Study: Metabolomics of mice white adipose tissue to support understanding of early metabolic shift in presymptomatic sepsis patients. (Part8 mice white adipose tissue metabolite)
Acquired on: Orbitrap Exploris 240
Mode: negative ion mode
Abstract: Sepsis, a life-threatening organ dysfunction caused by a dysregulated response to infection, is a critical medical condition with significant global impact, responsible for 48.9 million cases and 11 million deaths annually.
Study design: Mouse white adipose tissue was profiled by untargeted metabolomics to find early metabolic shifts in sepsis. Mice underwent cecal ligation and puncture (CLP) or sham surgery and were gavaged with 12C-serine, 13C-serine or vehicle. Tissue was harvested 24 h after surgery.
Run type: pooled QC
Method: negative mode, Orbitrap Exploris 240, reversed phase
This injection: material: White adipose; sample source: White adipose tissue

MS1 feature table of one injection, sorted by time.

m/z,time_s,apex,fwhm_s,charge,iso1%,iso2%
530.792,481,5.9e4,58,-,-,-
544.818,481,5.2e4,26,-,-,-
324.881,481,4.7e4,68,-,-,-
606.788,481,3.7e4,5,-,-,-
439.837,481,3.6e4,7,-,-,-
388.890,481,3.1e4,8,-,-,-
688.753,481,6.5e4,76,-,-,-
601.762,481,6.0e4,81,-,-,-
437.222,481,5.0e4,5,-,-,-
274.859,481,3.5e4,34,-,-,-
616.768,481,3.4e4,7,-,-,-
519.778,481,3.3e4,15,-,-,-
463.967,482,1.6e5,6,1,26,42
275.906,482,7.7e4,72,-,-,-
223.901,482,7.0e4,6,-,-,-
373.953,483,1.4e5,4,-,-,-
421.956,483,1.4e5,3,-,-,-
194.082,483,8.2e4,3,-,-,-
416.009,483,7.8e4,3,-,-,-
375.950,483,5.7e4,3,-,-,-
511.829,483,3.5e4,5,-,-,-
240.855,483,3.1e4,18,-,-,-
338.873,483,3.1e4,16,-,-,-
243.160,483,1.6e5,3,-,-,-
411.881,483,7.4e4,67,-,-,-
462.888,483,6.6e4,7,-,-,-
199.887,483,5.3e4,56,-,-,-
498.784,483,3.2e4,9,-,-,-
410.812,483,3.2e4,15,-,-,-
310.857,484,5.6e4,58,-,-,-
608.736,484,3.7e4,48,-,-,-
94.917,484,3.1e4,8,-,-,-
487.994,485,6.4e4,5,-,-,-
102.933,485,5.9e4,3,-,-,-
678.797,485,3.9e4,58,-,-,-
209.919,485,3.7e4,19,-,-,-
505.801,485,3.1e4,16,-,-,-
403.849,485,3.0e4,14,-,-,-
624.707,485,4.7e4,69,-,-,-
198.932,485,4.4e4,39,-,-,-
306.908,485,3.1e4,18,-,-,-
601.323,486,9.5e4,3,-,-,-
174.926,486,3.4e4,17,-,-,-
334.010,487,1.5e5,3,-,-,-
344.038,487,1.1e5,3,-,-,-
369.986,487,9.2e4,3,-,-,-
382.012,487,8.5e4,3,-,-,-
362.049,487,8.4e4,3,-,-,-
610.809,487,6.4e4,33,-,-,-
336.026,487,2.0e5,4,-,-,-
227.165,487,1.2e5,3,-,-,-
338.022,487,7.5e4,4,-,-,-
359.032,487,6.2e4,3,-,-,-
464.803,487,5.7e4,44,-,-,-
394.085,487,5.0e4,3,-,-,-
134.914,487,3.3e4,5,-,-,-
457.311,488,1.1e5,3,-,-,-
222.901,488,4.0e4,15,-,-,-
324.908,488,3.7e4,49,-,-,-
189.932,489,9.4e4,83,-,-,-
156.895,489,5.7e4,57,-,-,-
305.861,489,3.6e4,66,-,-,-
598.780,489,3.5e4,16,-,-,-
261.864,489,3.1e4,7,-,-,-
187.861,489,1.1e5,60,-,-,-
180.906,489,7.8e4,39,-,-,-
756.740,489,4.1e4,16,-,-,-
496.790,489,3.5e4,34,-,-,-
186.934,489,3.1e4,32,-,-,-
748.726,489,3.0e4,6,-,-,-
462.805,490,9.8e4,101,-,-,-
93.909,490,4.8e4,57,-,-,-
204.897,490,4.2e4,51,-,-,-
414.851,490,3.7e4,9,-,-,-
348.839,490,3.1e4,46,-,-,-
223.900,491,7.6e4,15,-,-,-
227.902,491,3.3e4,15,-,-,-
616.768,491,3.7e4,9,-,-,-
197.902,492,5.0e4,51,-,-,-
295.137,492,3.6e4,9,-,-,-
349.836,493,1.8e5,60,-,-,-
482.790,493,1.2e5,74,-,-,-
524.849,493,1.1e5,65,-,-,-
440.886,493,7.2e4,64,-,-,-
523.775,493,4.6e4,41,-,-,-
524.775,493,4.4e4,26,-,-,-
556.720,493,4.2e4,49,-,-,-
147.939,493,4.0e4,63,-,-,-
432.064,493,3.8e4,3,-,-,-
392.894,493,3.6e4,43,-,-,-
335.862,493,1.5e5,71,-,-,-
102.933,493,6.5e4,8,-,-,-
465.787,493,4.7e4,64,-,-,-
488.778,493,3.1e4,9,-,-,-
325.833,494,6.6e4,23,-,-,-
270.971,494,4.6e4,45,-,-,-
260.917,494,4.1e4,60,-,-,-
622.761,495,5.8e4,76,-,-,-
257.919,495,5.6e4,50,-,-,-
264.889,495,3.6e4,6,-,-,-
477.778,495,3.4e4,28,-,-,-
443.831,495,1.0e5,73,-,-,-
210.867,495,6.9e4,51,-,-,-
219.950,495,6.2e4,19,-,-,-
238.858,495,5.0e4,60,-,-,-
446.161,495,4.3e4,56,-,-,-
394.817,495,4.2e4,28,-,-,-
175.961,495,3.8e4,9,-,-,-
102.957,495,3.4e4,27,-,-,-
221.940,495,3.1e4,9,-,-,-
142.914,496,1.9e5,4,-,-,-
119.908,496,1.5e5,43,-,-,-
520.268,496,1.1e5,3,-,-,-
384.161,496,9.2e4,5,-,-,-
230.843,496,9.1e4,46,-,-,-
529.802,496,6.1e4,57,-,-,-
205.883,496,4.8e4,11,-,-,-
283.856,496,4.6e4,6,-,-,-
669.750,496,4.3e4,72,-,-,-
458.862,496,4.3e4,63,-,-,-
158.939,496,3.6e4,34,-,-,-
398.887,496,3.5e4,16,-,-,-
525.989,497,2.0e5,3,-,-,-
444.022,497,1.1e5,3,-,-,-
451.966,497,1.1e5,2,-,-,-
437.944,497,1.1e5,3,-,-,-
439.940,497,9.2e4,3,-,-,-
429.048,497,9.2e4,3,-,-,-
328.904,497,8.3e4,80,-,-,-
371.901,497,8.3e4,67,-,-,-
521.999,497,8.0e4,2,-,-,-
163.897,497,6.7e4,38,-,-,-
502.009,497,6.6e4,3,-,-,-
145.923,497,6.1e4,11,-,-,-
281.903,497,5.7e4,38,-,-,-
412.192,497,5.7e4,7,-,-,-
288.937,497,4.7e4,47,-,-,-
121.923,497,4.2e4,10,-,-,-
556.817,497,4.1e4,26,-,-,-
171.886,497,4.0e4,19,-,-,-
83.931,497,4.0e4,13,-,-,-
266.896,497,3.5e4,8,-,-,-
511.819,497,3.2e4,9,-,-,-
174.926,497,3.2e4,7,-,-,-
439.889,497,5.0e4,72,-,-,-
209.919,497,4.5e4,14,-,-,-
489.825,497,4.2e4,65,-,-,-
163.978,497,3.6e4,9,-,-,-
94.917,497,3.2e4,8,-,-,-
484.790,498,9.1e4,75,-,-,-
271.893,498,8.5e4,62,-,-,-
514.893,498,5.5e4,63,-,-,-
231.871,498,3.9e4,55,-,-,-
130.984,498,3.7e4,28,-,-,-
511.828,498,3.4e4,7,-,-,-
220.896,499,1.0e5,59,-,-,-
686.752,499,1.0e5,73,-,-,-
257.176,499,6.3e4,3,-,-,-
474.781,499,4.4e4,76,-,-,-
324.908,499,3.9e4,30,-,-,-
657.749,499,3.8e4,53,-,-,-
316.875,499,9.9e4,89,-,-,-
206.855,499,6.2e4,50,-,-,-
404.846,500,1.6e5,86,-,-,-
521.774,500,1.0e5,72,-,-,-
151.884,500,8.9e4,61,-,-,-
172.909,500,7.9e4,60,-,-,-
426.829,500,3.8e4,51,-,-,-
766.694,500,3.1e4,7,-,-,-
160.893,501,7.3e4,61,-,-,-
191.932,501,5.0e4,9,-,-,-
608.736,501,3.7e4,28,-,-,-
136.984,501,3.6e4,18,-,-,-
672.780,501,3.5e4,26,-,-,-
347.841,501,3.3e4,19,-,-,-
456.861,501,1.6e5,71,-,-,-
133.907,501,1.3e5,56,-,-,-
216.883,501,8.6e4,30,-,-,-
624.755,501,4.6e4,38,-,-,-
141.868,501,4.2e4,39,-,-,-
187.873,501,3.3e4,4,-,-,-
207.919,502,2.0e5,76,-,-,-
176.909,502,1.7e5,63,-,-,-
334.864,502,1.4e5,73,-,-,-
240.872,502,1.2e5,54,-,-,-
573.788,502,4.9e4,6,-,-,-
164.895,502,4.7e4,55,-,-,-
88.933,502,4.3e4,32,-,-,-
539.825,502,3.6e4,47,-,-,-
372.900,502,3.4e4,3,-,-,-
134.047,502,3.4e4,10,-,-,-
275.880,502,3.1e4,5,-,-,-
471.838,502,6.6e4,67,-,-,-
508.874,502,5.0e4,51,-,-,-
155.897,502,4.7e4,70,-,-,-
207.968,502,4.4e4,61,-,-,-
616.768,502,4.4e4,5,-,-,-
756.741,502,4.3e4,5,-,-,-
395.892,502,4.0e4,9,-,-,-
214.880,502,3.6e4,22,-,-,-
